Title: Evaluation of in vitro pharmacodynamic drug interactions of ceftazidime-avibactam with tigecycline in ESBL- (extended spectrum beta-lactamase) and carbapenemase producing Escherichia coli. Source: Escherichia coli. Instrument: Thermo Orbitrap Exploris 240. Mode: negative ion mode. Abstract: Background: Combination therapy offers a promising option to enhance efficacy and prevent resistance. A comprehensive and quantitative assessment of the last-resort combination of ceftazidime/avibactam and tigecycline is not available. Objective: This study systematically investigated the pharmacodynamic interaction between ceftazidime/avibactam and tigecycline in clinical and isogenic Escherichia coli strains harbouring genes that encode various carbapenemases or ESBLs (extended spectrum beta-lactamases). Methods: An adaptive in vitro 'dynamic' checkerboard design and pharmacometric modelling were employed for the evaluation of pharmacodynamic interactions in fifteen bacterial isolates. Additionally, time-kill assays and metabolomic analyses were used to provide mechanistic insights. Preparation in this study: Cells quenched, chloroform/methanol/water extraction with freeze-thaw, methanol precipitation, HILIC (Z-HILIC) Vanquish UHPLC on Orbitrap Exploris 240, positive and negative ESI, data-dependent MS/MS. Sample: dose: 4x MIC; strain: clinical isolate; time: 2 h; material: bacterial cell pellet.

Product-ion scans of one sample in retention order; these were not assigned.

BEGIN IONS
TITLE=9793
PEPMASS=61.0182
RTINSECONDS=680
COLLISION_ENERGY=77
61.0182 100
END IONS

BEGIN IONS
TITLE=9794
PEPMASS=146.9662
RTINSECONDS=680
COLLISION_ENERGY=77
45.9935 5
61.9885 100
END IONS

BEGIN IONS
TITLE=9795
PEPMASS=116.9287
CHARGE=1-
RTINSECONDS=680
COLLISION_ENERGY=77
73.0295 3
99.9260 36
116.9288 100
END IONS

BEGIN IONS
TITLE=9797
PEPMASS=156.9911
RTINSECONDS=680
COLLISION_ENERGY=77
48.3031 6
59.0139 100
60.3082 6
76.6620 6
END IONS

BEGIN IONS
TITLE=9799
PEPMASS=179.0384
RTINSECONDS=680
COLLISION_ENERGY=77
64.8487 83
68.0579 89
68.5106 100
77.2176 87
106.3760 86
114.9875 88
118.1335 87
END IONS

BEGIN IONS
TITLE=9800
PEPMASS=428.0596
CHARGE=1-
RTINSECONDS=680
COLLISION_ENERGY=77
78.9590 100
128.0726 18
134.0469 22
264.8600 20
362.2171 20
377.2039 21
END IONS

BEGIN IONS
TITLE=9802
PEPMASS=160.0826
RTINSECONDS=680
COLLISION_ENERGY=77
74.0158 9
85.0595 9
92.9042 7
94.8698 7
98.0629 50
99.9269 7
115.0896 23
143.0564 35
160.0826 100
END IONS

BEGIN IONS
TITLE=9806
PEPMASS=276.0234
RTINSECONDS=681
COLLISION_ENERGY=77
59.0138 28
80.9073 23
168.9935 100
171.0096 90
185.0249 38
196.9996 36
226.9989 30
229.0152 49
231.0316 31
END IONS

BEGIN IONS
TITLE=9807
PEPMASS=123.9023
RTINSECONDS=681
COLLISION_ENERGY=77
49.9597 5
94.0298 6
123.9024 100
END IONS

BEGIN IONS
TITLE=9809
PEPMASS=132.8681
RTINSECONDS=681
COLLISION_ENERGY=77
50.4266 6
53.5941 6
80.5862 6
108.5650 6
115.0040 13
132.8682 100
END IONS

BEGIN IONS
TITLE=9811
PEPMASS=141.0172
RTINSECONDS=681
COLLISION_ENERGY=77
59.0140 100
END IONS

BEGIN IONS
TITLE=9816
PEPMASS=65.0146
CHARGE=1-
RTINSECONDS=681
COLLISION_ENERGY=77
48.1560 6
65.0147 100
END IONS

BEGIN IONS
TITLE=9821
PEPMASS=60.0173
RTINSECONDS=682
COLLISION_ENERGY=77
60.0173 100
END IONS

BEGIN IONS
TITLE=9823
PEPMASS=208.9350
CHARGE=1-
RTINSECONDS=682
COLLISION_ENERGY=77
65.6377 100
65.6421 94
95.2256 80
95.6904 83
102.6271 89
165.5711 94
END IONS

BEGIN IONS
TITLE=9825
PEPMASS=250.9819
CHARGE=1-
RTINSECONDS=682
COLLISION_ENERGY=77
64.7772 79
93.6301 90
245.5820 100
END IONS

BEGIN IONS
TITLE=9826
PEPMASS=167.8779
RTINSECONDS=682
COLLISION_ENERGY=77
40.3798 71
41.5539 65
46.4168 69
70.8125 75
73.1641 92
79.4578 75
99.3704 61
133.5110 75
134.6291 61
137.8257 63
167.8777 100
END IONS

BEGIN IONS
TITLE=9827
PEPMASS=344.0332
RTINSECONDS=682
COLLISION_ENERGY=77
54.9268 84
65.9417 74
67.9932 79
203.0224 100
END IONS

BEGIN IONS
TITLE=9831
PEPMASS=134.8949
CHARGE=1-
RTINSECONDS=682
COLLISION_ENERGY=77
99.9261 13
134.8949 100
END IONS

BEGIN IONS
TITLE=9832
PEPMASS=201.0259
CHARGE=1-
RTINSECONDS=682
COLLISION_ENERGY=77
59.0139 100
157.0363 4
201.0264 7
END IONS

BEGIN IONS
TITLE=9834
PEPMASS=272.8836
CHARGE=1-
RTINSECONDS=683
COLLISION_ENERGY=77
63.7602 7
67.3495 7
99.9258 40
112.6828 7
116.9286 100
125.6828 7
131.7833 8
END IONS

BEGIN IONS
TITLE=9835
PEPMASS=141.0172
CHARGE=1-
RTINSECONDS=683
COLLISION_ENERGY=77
52.7921 16
59.0138 100
60.0173 96
60.9560 17
END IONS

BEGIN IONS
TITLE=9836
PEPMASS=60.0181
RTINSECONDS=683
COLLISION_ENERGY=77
60.0173 100
END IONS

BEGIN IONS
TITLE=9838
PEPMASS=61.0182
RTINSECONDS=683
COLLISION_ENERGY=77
61.0182 100
END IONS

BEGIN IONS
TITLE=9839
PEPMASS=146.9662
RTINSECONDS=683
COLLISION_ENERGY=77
61.9885 100
END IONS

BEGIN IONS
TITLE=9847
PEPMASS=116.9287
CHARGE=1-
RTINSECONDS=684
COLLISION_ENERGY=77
57.0523 1
73.0295 4
99.9260 30
116.9288 100
END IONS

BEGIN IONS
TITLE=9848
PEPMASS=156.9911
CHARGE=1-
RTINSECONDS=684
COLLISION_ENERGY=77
41.3690 7
44.8578 7
49.1345 7
59.0140 100
79.4517 7
108.6752 7
114.7992 7
END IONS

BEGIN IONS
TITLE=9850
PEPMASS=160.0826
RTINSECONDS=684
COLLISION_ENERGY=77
46.0609 13
98.0632 74
115.0895 24
115.9495 14
117.9293 16
143.0560 39
160.0828 100
END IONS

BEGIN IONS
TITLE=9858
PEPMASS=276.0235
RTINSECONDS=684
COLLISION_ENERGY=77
98.0631 37
168.9944 68
171.0092 100
183.0103 22
185.0245 39
196.9994 26
229.0155 40
END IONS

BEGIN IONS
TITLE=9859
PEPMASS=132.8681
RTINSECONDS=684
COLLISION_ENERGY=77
51.0757 4
71.0140 5
97.9316 7
115.0042 8
132.8681 100
END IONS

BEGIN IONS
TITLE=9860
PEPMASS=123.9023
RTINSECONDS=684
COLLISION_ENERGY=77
43.1522 6
46.3914 6
71.0228 7
71.7771 6
93.6474 7
123.9024 100
END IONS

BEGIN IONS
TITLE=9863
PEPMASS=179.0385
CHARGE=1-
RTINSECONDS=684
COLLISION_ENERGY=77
44.3525 94
53.1161 100
57.8734 93
58.6694 88
78.3507 90
END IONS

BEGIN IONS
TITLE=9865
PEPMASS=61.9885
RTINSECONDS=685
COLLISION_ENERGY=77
45.9936 7
61.9885 100
END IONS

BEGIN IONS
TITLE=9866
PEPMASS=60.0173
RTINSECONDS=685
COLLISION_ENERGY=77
60.0173 100
END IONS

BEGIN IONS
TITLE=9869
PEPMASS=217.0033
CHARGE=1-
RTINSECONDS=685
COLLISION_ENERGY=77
59.0139 100
84.1064 5
129.1350 6
174.9927 24
217.0052 6
END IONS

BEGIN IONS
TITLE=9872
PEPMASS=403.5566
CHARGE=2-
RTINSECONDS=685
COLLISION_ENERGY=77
104.6999 21
134.0471 100
167.5059 19
186.2603 22
187.1444 24
590.7734 25
END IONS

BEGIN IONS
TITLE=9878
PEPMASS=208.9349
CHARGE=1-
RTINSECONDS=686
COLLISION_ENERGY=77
55.2754 96
57.6047 80
61.1131 99
62.1656 84
65.1746 80
71.4204 86
72.0009 91
85.4572 86
138.0329 100
END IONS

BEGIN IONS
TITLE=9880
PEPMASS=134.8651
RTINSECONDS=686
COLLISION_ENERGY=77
75.9682 4
79.9934 4
99.9259 64
134.8662 100
END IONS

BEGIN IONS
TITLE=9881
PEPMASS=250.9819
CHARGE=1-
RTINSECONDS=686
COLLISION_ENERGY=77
53.4959 74
61.2587 77
63.3014 77
87.2952 100
124.8655 77
END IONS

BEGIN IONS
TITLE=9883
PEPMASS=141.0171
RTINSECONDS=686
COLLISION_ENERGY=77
59.0140 100
END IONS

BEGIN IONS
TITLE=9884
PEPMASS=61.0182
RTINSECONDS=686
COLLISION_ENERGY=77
61.0182 100
END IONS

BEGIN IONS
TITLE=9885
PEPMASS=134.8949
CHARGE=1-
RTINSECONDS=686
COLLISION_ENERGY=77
40.9582 1
75.0089 1
99.9261 11
134.8949 100
END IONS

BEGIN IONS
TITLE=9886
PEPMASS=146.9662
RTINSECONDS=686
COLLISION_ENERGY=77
61.9885 100
END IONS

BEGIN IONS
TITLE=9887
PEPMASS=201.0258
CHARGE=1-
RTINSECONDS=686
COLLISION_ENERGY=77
59.0139 100
157.0369 7
201.0260 8
END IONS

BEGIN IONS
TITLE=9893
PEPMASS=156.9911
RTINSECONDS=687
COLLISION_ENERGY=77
57.2622 8
59.0140 100
64.0464 7
66.5712 8
67.3076 8
82.4345 7
91.4714 7
END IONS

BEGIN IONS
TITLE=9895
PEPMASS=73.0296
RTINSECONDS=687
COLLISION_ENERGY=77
54.5000 5
73.0296 100
END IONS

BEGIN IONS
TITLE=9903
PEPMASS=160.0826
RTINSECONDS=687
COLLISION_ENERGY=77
70.0404 7
85.0593 7
98.0628 52
115.0895 11
117.9290 8
143.0564 27
160.0827 100
END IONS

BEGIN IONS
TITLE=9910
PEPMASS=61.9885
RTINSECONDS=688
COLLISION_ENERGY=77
45.9936 7
61.9885 100
END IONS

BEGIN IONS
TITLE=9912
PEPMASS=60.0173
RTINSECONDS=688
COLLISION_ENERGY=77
60.0173 100
END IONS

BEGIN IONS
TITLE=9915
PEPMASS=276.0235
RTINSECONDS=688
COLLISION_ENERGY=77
168.9940 92
171.0089 100
185.0244 45
229.0144 38
END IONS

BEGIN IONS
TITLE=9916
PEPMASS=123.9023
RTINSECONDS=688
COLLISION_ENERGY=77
51.5905 6
63.8144 6
72.1580 6
104.8115 7
123.9023 100
END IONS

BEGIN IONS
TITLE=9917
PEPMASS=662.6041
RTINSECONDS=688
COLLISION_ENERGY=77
78.9592 100
96.9698 7
134.0475 11
158.9257 21
227.2033 5
272.9574 15
328.0459 10
346.0569 5
408.0115 9
426.0233 8
540.0557 9
END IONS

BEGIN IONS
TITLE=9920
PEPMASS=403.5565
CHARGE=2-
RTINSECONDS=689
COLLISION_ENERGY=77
96.9699 23
107.0365 8
131.2182 9
134.0474 100
158.9256 21
211.0011 16
272.9567 12
339.0808 22
346.0584 10
368.2340 9
381.0887 17
408.0117 13
461.0652 16
728.1586 12
END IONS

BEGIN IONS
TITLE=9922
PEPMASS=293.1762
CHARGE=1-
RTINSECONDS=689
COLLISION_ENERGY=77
52.0835 11
53.4564 9
80.1853 9
80.6677 9
86.2506 9
220.1475 50
221.1548 100
236.1058 51
END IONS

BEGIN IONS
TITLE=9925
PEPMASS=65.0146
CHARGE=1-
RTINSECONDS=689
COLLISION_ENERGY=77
59.4363 4
65.0147 100
END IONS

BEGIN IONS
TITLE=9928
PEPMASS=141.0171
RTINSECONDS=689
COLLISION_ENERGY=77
59.0140 100
END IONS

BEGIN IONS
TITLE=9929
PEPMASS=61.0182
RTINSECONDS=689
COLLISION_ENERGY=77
43.0235 1
61.0182 100
END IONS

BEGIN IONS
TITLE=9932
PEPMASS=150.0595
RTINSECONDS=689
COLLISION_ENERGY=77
105.0662 100
106.0696 37
132.0488 59
150.0593 46
END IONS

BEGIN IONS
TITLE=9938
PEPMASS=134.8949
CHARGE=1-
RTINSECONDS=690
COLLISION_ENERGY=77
99.9260 13
134.8949 100
END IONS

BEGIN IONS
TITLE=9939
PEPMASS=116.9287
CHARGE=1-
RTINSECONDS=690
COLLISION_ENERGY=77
47.0697 2
73.0298 9
91.0609 2
99.9260 29
116.9288 100
END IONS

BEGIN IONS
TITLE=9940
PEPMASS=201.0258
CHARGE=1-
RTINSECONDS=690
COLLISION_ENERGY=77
59.0139 100
157.0366 6
201.0264 6
END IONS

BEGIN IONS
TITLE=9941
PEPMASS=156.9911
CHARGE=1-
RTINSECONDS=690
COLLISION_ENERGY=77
59.0140 100
84.8946 9
116.1148 9
END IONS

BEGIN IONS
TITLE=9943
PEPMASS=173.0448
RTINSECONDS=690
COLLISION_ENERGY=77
42.9582 17
76.9703 40
104.0541 80
154.9477 88
173.0448 100
END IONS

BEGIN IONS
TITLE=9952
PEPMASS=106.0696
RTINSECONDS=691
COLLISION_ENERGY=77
41.0147 8
59.9967 3
65.0148 6
106.0697 100
END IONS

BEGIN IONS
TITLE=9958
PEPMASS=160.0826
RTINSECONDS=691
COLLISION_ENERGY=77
85.0598 22
98.0629 56
115.0895 15
143.0564 40
145.8188 14
160.0824 100
END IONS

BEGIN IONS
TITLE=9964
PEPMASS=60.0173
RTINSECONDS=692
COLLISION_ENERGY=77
60.0173 100
END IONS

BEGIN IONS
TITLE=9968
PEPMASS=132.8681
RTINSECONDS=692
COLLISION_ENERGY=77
71.0141 34
72.9936 10
97.9318 8
115.0038 55
132.8680 100
END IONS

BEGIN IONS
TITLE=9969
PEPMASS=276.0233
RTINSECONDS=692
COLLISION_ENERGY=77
61.0211 32
156.9186 34
168.9939 100
171.0094 93
174.9558 32
185.0254 48
229.0166 54
END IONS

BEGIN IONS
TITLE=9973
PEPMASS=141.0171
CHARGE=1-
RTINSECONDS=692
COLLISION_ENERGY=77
59.0140 100
END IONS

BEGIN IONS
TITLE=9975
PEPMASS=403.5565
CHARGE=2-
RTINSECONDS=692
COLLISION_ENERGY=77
96.9702 23
107.0367 22
117.4920 15
134.0472 100
154.2780 15
191.3597 16
211.0025 21
339.0797 26
346.0574 15
357.0925 16
372.0908 19
END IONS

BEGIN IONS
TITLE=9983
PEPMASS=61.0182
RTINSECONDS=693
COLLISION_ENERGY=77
61.0182 100
END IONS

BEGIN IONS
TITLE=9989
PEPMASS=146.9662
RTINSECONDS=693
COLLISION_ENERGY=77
61.9885 100
103.0600 6
END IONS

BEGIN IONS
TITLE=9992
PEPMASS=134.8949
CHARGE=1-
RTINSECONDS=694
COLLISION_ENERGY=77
99.9260 13
134.8950 100
END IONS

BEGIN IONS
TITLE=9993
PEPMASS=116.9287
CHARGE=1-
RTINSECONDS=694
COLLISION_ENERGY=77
73.0296 6
99.9260 39
116.9288 100
END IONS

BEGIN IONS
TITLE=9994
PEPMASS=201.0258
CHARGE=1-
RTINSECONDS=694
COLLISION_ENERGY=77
59.0139 100
157.0365 4
201.0258 5
END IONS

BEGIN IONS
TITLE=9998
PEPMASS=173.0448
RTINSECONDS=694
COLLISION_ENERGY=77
76.9703 26
104.0544 30
154.9478 100
173.0454 33
END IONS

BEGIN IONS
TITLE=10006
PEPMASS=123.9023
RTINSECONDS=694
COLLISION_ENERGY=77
74.0551 7
92.0293 6
94.0304 8
123.9025 100
END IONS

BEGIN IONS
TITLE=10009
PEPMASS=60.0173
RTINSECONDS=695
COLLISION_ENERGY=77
60.0173 100
END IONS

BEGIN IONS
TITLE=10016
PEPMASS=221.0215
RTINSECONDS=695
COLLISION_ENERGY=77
61.9884 24
91.0508 39
119.0182 10
128.9558 9
136.0438 100
178.9860 12
END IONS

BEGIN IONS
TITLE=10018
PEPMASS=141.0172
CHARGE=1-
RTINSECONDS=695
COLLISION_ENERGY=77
59.0139 100
END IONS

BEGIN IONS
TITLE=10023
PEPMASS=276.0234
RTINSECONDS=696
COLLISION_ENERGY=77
94.1122 33
94.1314 32
99.0137 31
107.0999 27
137.0318 30
151.0114 26
168.9942 100
171.0098 54
196.9995 34
229.0147 42
END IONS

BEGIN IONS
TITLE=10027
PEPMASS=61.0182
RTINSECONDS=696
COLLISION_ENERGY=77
61.0182 100
END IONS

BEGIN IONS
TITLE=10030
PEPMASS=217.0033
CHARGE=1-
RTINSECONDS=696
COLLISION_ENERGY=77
59.0140 100
132.0293 7
140.0418 8
174.9929 22
END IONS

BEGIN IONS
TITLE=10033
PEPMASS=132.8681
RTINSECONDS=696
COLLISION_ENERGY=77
71.0142 15
72.9931 6
97.9316 10
115.0042 23
132.8682 100
END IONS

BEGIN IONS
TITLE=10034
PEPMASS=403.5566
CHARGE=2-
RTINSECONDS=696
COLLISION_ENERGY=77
254.4088 93
294.8602 100
END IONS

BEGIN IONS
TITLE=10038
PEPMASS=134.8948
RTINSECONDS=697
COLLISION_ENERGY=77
90.0474 2
91.0508 1
99.9260 13
134.8950 100
END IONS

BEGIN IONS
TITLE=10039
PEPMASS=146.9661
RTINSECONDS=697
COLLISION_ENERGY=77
45.9936 6
61.9885 100
END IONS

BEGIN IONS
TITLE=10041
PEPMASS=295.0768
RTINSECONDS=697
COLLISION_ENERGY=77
91.0507 21
136.0438 100
154.5639 10
160.6729 8
END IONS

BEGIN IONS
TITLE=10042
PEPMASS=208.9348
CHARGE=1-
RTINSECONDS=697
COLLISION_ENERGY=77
90.3435 99
95.1678 96
127.0819 100
140.6089 99
END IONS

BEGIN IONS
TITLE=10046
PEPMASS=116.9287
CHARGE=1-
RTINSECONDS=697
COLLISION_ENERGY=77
73.0296 6
99.9260 34
116.9288 100
END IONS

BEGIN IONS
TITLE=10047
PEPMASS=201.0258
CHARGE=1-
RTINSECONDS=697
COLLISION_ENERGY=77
59.0140 100
157.0363 5
201.0262 5
END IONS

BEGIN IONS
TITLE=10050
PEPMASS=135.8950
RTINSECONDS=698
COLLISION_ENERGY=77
74.0240 15
91.0506 100
118.0333 5
119.0173 24
135.8951 12
END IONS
